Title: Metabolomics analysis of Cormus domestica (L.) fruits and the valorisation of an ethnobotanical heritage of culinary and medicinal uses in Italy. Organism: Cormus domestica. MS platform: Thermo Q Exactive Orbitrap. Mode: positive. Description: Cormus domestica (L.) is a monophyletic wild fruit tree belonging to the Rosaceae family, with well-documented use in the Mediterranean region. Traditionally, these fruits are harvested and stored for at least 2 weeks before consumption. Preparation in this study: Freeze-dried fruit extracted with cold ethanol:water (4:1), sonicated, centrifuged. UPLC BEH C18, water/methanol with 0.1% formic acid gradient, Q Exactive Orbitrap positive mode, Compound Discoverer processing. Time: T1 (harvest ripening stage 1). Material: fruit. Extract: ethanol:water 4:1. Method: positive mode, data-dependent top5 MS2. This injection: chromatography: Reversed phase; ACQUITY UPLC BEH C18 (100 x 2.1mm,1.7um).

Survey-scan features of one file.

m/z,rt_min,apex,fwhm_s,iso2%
159.9689,0.04,2.2e6,23,-
173.9846,0.05,1.2e6,23,-
139.0180,0.06,1.0e6,25,-
163.9649,0.06,6.7e5,23,-
124.0391,0.06,6.4e5,25,-
99.0439,0.08,1.3e6,25,-
113.0595,0.11,5.3e5,24,-
129.0521,0.13,4.6e6,24,-
161.9693,0.15,1.6e6,23,-
116.9717,0.15,9.9e5,23,-
391.2839,0.15,8.1e5,23,-
123.9642,0.15,6.6e5,23,-
112.9656,0.15,5.9e5,25,-
157.9633,0.15,5.4e5,22,-
122.0962,0.16,2.2e6,26,-
191.9717,0.16,7.4e5,23,-
102.1276,0.20,3.3e6,26,-
104.9632,0.20,2.6e6,23,-
90.9475,0.20,7.1e5,23,-
150.9686,0.22,3.6e6,23,-
164.9843,0.22,1.8e6,23,-
121.9660,0.22,1.5e6,25,-
183.0861,0.22,8.2e5,24,-
172.9922,0.29,1.9e6,23,-
136.9894,0.29,6.4e5,23,-
118.0861,0.30,6.3e6,23,-
99.0803,0.33,8.8e5,26,-
111.0231,0.37,1.9e6,24,-
103.0388,0.37,8.4e5,24,-
129.0189,0.39,2.5e6,4,-
129.1384,0.39,1.1e6,2,-
191.0223,0.40,2.4e6,3,-
158.9630,0.40,2.2e6,26,-
153.0334,0.40,8.0e5,24,-
179.0398,0.41,6.6e6,3,-
251.1599,0.41,6.5e6,3,-
161.0292,0.41,6.4e6,3,-
89.1072,0.41,5.8e6,3,-
156.0139,0.41,5.8e6,3,-
165.0606,0.41,5.2e6,3,-
